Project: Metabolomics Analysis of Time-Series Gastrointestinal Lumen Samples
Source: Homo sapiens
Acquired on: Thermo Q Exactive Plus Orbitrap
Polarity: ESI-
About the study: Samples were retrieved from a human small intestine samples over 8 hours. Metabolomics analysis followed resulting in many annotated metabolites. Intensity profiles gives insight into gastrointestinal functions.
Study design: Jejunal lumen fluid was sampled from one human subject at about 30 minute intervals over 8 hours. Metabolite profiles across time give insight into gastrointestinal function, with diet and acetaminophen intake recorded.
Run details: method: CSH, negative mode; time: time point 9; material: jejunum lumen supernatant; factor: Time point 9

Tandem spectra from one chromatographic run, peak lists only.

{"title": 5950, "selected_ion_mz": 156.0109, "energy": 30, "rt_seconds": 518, "mz_array": [78.9717, 79.9797, 92.0490, 156.0110], "intensity_array": [36, 30, 414, 1000]}

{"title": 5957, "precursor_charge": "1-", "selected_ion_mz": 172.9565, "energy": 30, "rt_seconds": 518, "mz_array": [154.9458, 172.9565], "intensity_array": [1000, 193]}

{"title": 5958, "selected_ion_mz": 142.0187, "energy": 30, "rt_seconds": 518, "mz_array": [72.8507, 104.6693, 122.3036, 122.8861], "intensity_array": [847, 955, 1000, 948]}

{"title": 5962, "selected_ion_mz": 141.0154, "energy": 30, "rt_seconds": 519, "mz_array": [76.0417, 80.0129, 83.9916, 95.1194, 100.0458, 102.8905, 109.0975, 110.9278, 111.9349, 114.0456, 116.9780, 119.9499, 120.9840, 125.9995, 127.9961, 129.0138, 138.0470, 138.9880], "intensity_array": [703, 720, 773, 742, 785, 719, 757, 732, 806, 713, 769, 769, 1000, 850, 675, 796, 657, 757]}

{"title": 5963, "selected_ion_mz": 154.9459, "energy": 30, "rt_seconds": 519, "mz_array": [70.0442, 72.9916, 73.0278, 90.0648, 154.9458], "intensity_array": [11, 108, 16, 12, 1000]}

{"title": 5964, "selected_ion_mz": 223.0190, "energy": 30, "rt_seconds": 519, "mz_array": [99.0048, 141.0154], "intensity_array": [29, 1000]}

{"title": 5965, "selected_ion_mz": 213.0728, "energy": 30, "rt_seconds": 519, "mz_array": [92.0490, 93.0523, 136.0421, 137.0458, 141.0002, 142.0032, 147.0993, 148.1121, 149.1151, 156.0109, 157.0146], "intensity_array": [145, 181, 148, 100, 140, 186, 479, 89, 1000, 83, 128]}

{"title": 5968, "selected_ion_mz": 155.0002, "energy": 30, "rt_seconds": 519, "mz_array": [72.9915, 73.0277, 146.1013, 155.0012], "intensity_array": [1000, 113, 100, 112]}

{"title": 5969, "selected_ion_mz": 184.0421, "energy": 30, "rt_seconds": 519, "mz_array": [76.9684, 94.9788, 166.0318, 184.0421], "intensity_array": [63, 19, 93, 1000]}

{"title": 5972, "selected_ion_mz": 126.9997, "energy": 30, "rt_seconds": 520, "mz_array": [96.1847, 104.8423], "intensity_array": [857, 1000]}

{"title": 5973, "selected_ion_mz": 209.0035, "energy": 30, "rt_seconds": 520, "mz_array": [76.9684, 126.9997, 127.0360, 141.0153, 172.9562, 186.8402, 203.2602], "intensity_array": [54, 1000, 55, 263, 47, 53, 53]}

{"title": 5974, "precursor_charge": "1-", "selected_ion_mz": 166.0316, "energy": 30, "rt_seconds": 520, "mz_array": [90.3870, 102.0994, 124.5161], "intensity_array": [948, 993, 1000]}

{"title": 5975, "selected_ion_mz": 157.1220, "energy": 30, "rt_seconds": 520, "mz_array": [75.0072, 89.0226, 93.0522, 98.0551, 98.9375, 113.0956, 113.9246, 114.9324, 157.1218], "intensity_array": [197, 43, 88, 25, 169, 31, 756, 27, 1000]}

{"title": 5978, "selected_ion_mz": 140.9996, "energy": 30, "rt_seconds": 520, "mz_array": [88.9028, 121.6008], "intensity_array": [1000, 959]}

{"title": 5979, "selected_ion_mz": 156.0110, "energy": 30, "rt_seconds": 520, "mz_array": [78.9718, 79.9796, 92.0490, 156.0109], "intensity_array": [16, 30, 456, 1000]}

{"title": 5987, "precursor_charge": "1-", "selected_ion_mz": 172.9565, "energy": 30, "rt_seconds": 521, "mz_array": [76.9684, 154.9458, 172.9564], "intensity_array": [20, 1000, 195]}

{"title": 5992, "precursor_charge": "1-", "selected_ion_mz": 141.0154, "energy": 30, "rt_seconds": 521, "mz_array": [79.9201, 85.1581, 131.7943], "intensity_array": [861, 788, 1000]}

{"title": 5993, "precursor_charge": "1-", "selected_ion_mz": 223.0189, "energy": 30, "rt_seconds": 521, "mz_array": [99.0048, 141.0153, 201.2338], "intensity_array": [59, 1000, 21]}

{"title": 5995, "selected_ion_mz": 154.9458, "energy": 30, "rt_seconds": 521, "mz_array": [72.9917, 154.9458], "intensity_array": [118, 1000]}

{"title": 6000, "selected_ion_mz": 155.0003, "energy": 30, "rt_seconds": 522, "mz_array": [72.9915, 73.0278, 99.8948], "intensity_array": [1000, 126, 104]}

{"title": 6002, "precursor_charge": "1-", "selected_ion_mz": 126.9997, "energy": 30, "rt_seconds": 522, "mz_array": [73.6472, 87.5173, 87.8360, 109.7990], "intensity_array": [1000, 896, 838, 696]}

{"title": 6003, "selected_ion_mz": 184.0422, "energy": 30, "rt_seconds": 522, "mz_array": [76.9685, 94.9790, 164.0145, 166.0314, 182.0269, 184.0421], "intensity_array": [56, 39, 10, 111, 18, 1000]}

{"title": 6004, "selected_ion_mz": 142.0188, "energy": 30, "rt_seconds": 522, "mz_array": [71.9727, 88.2143, 104.3411, 127.3456], "intensity_array": [900, 1000, 903, 980]}

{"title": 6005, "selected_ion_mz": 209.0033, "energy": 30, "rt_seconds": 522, "mz_array": [84.9886, 126.9997, 141.0155, 166.9816, 172.9566, 191.0556, 203.0729], "intensity_array": [40, 1000, 247, 44, 42, 53, 50]}

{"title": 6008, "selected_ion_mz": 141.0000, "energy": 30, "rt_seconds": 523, "mz_array": [113.0646], "intensity_array": [1000]}

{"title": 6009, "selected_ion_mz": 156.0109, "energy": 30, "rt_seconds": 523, "mz_array": [78.9718, 79.9797, 92.0490, 156.0110], "intensity_array": [16, 38, 453, 1000]}

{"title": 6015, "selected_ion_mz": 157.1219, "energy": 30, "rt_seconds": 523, "mz_array": [75.0072, 89.0230, 91.0371, 93.0522, 98.9377, 113.0961, 113.9246, 157.1220], "intensity_array": [178, 47, 20, 47, 165, 34, 797, 1000]}

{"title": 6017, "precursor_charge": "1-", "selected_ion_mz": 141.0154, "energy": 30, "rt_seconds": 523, "mz_array": [80.1598], "intensity_array": [1000]}

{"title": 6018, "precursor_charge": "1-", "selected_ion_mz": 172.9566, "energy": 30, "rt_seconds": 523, "mz_array": [76.9683, 154.9458, 172.9565], "intensity_array": [21, 1000, 212]}

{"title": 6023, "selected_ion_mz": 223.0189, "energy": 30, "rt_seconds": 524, "mz_array": [99.0046, 141.0154, 141.0513], "intensity_array": [23, 1000, 25]}

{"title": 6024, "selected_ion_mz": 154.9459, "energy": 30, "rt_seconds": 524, "mz_array": [72.9913, 81.9310, 93.0891, 154.9458], "intensity_array": [101, 12, 13, 1000]}

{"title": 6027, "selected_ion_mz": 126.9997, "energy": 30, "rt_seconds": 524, "mz_array": [76.0960, 94.5994, 122.4908], "intensity_array": [915, 1000, 895]}

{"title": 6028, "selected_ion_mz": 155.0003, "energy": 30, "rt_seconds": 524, "mz_array": [72.9916, 76.9687, 128.4581, 130.6180], "intensity_array": [1000, 111, 121, 92]}

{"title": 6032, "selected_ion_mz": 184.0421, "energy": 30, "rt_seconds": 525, "mz_array": [76.9684, 88.9779, 93.8618, 94.9788, 95.0478, 103.9600, 129.1226, 132.8457, 166.0319, 169.1405, 182.0269, 184.0421], "intensity_array": [56, 10, 9, 39, 9, 9, 11, 12, 113, 10, 23, 1000]}

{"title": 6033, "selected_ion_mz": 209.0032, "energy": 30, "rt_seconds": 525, "mz_array": [76.9686, 126.9997, 127.0367, 141.0156, 166.9813, 191.0553, 198.1212, 198.1392], "intensity_array": [51, 1000, 52, 277, 43, 43, 42, 199]}

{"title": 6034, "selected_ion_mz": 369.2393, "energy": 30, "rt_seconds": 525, "mz_array": [71.7947, 79.6110, 81.8450, 82.7895, 138.4312, 140.2653, 199.5423], "intensity_array": [268, 232, 272, 249, 252, 287, 1000]}

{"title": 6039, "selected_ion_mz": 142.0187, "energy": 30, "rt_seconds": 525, "mz_array": [71.1092, 102.4491, 103.5353, 103.7676], "intensity_array": [932, 898, 955, 1000]}

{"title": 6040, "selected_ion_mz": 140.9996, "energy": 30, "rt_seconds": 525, "mz_array": [78.2021, 98.2763, 105.5975], "intensity_array": [758, 844, 1000]}

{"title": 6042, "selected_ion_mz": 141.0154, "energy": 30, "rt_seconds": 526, "mz_array": [93.6377, 103.7383, 104.7922], "intensity_array": [839, 1000, 707]}

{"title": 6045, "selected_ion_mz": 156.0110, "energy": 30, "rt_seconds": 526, "mz_array": [78.9718, 79.9796, 92.0490, 156.0110], "intensity_array": [16, 18, 441, 1000]}

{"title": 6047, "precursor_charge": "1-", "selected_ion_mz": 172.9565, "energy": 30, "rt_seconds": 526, "mz_array": [76.9685, 154.9458, 172.9565], "intensity_array": [24, 1000, 213]}

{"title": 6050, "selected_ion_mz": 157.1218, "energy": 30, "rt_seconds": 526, "mz_array": [75.0071, 89.0229, 93.0527, 98.9375, 110.0703, 113.0962, 113.9246, 126.1377, 139.0755, 157.1220], "intensity_array": [188, 41, 48, 204, 20, 39, 752, 20, 34, 1000]}

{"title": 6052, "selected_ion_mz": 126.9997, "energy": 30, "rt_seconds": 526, "mz_array": [74.3863], "intensity_array": [1000]}

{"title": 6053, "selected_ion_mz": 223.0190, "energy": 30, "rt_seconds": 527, "mz_array": [99.0047, 141.0154, 141.0512], "intensity_array": [43, 1000, 23]}

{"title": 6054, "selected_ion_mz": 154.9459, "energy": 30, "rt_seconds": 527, "mz_array": [70.1608, 72.9916, 73.0279, 154.9459], "intensity_array": [10, 107, 15, 1000]}

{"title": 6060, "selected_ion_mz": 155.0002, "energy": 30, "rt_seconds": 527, "mz_array": [72.9915, 102.8635], "intensity_array": [1000, 129]}

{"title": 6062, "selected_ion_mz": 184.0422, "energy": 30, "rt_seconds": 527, "mz_array": [76.9683, 94.9791, 166.0314, 182.0264, 184.0421], "intensity_array": [46, 40, 113, 15, 1000]}

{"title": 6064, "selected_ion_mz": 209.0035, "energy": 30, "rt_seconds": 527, "mz_array": [126.9997, 141.0155, 200.0128, 200.0302], "intensity_array": [1000, 206, 48, 51]}

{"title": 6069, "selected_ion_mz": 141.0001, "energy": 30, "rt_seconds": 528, "mz_array": [91.4835, 114.0159, 121.5833], "intensity_array": [965, 1000, 939]}

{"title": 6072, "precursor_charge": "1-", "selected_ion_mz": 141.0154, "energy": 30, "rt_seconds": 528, "mz_array": [84.1523, 127.1574, 133.1251], "intensity_array": [998, 981, 1000]}

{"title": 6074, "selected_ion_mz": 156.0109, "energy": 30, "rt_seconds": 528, "mz_array": [78.9715, 79.9796, 92.0490, 156.0110], "intensity_array": [10, 33, 477, 1000]}

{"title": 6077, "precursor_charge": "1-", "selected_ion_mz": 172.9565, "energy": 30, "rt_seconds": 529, "mz_array": [154.9459, 172.9565], "intensity_array": [1000, 193]}

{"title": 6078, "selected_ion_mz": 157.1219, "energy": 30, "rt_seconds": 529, "mz_array": [75.0071, 89.0232, 92.9248, 93.0526, 98.9377, 113.0961, 113.9247, 125.9312, 129.1113, 157.1220], "intensity_array": [222, 54, 21, 33, 209, 27, 754, 24, 23, 1000]}

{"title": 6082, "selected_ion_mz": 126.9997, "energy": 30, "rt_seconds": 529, "mz_array": [72.0286, 96.2853, 104.1046, 116.3246], "intensity_array": [875, 1000, 918, 879]}

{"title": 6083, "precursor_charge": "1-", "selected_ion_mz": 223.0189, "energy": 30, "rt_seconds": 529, "mz_array": [99.0047, 141.0154, 141.0509], "intensity_array": [71, 1000, 22]}

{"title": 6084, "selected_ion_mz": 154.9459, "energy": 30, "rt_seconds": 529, "mz_array": [72.9914, 80.9876, 154.9459], "intensity_array": [115, 14, 1000]}

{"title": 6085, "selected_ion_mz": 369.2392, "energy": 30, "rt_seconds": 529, "mz_array": [70.9944, 203.0709, 218.9488, 254.9060], "intensity_array": [782, 701, 871, 1000]}

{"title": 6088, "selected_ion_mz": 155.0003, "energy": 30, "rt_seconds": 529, "mz_array": [72.9916, 82.3016], "intensity_array": [1000, 125]}

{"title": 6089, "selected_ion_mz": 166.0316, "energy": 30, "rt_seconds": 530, "mz_array": [87.6553, 117.6094, 118.5659, 144.4697, 148.0212], "intensity_array": [951, 855, 825, 965, 1000]}

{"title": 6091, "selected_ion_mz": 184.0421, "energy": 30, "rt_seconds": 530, "mz_array": [76.9684, 94.9796, 166.0312, 182.0265, 184.0421], "intensity_array": [60, 25, 97, 17, 1000]}

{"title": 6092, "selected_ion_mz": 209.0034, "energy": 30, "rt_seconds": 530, "mz_array": [76.9686, 100.9484, 126.9996, 141.0156, 191.0562], "intensity_array": [44, 32, 1000, 253, 50]}

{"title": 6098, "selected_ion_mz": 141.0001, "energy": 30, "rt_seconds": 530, "mz_array": [72.3200, 79.1478, 88.8726], "intensity_array": [945, 1000, 982]}

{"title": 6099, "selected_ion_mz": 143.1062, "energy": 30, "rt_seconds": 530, "mz_array": [123.9528, 136.7152, 143.1066], "intensity_array": [201, 182, 1000]}

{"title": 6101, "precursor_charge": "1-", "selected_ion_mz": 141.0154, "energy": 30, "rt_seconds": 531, "mz_array": [122.5150, 123.8752, 124.6034], "intensity_array": [1000, 898, 964]}

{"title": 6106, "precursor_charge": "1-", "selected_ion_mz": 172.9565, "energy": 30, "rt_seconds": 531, "mz_array": [154.9458, 172.9566], "intensity_array": [1000, 212]}

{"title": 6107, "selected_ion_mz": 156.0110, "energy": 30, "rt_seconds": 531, "mz_array": [78.9717, 79.9796, 92.0490, 156.0110], "intensity_array": [14, 30, 483, 1000]}

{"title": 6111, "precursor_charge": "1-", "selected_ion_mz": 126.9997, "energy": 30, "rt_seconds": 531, "mz_array": [96.2936, 99.2229], "intensity_array": [968, 1000]}

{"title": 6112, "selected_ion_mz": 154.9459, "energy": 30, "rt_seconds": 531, "mz_array": [72.9916, 73.0278, 105.8639, 154.9459], "intensity_array": [103, 15, 13, 1000]}

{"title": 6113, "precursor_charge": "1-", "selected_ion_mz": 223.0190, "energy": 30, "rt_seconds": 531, "mz_array": [99.0045, 141.0154, 141.0522], "intensity_array": [22, 1000, 20]}

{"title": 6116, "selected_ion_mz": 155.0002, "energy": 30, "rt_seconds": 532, "mz_array": [72.9916, 78.9451, 91.1015, 94.9793], "intensity_array": [1000, 108, 108, 144]}

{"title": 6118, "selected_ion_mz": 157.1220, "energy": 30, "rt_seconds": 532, "mz_array": [75.0072, 89.0229, 93.0525, 96.9750, 98.9376, 113.0955, 113.9246, 157.1219], "intensity_array": [215, 83, 91, 26, 197, 41, 787, 1000]}

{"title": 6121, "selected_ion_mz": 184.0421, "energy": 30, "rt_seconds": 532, "mz_array": [76.9683, 93.0351, 94.9790, 133.8527, 166.0316, 182.0262, 184.0421], "intensity_array": [49, 10, 32, 10, 105, 12, 1000]}

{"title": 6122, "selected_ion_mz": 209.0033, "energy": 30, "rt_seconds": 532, "mz_array": [80.9834, 126.9997, 141.0154, 166.9079, 191.0546, 201.7858], "intensity_array": [33, 1000, 201, 32, 53, 37]}

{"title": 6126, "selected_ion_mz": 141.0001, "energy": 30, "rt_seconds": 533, "mz_array": [77.9859, 82.0012, 82.9892, 83.0523, 83.9619, 83.9945, 84.8637, 107.9972, 116.0717, 118.1149, 124.0763, 129.0937], "intensity_array": [795, 1000, 769, 818, 745, 806, 760, 853, 752, 806, 840, 989]}
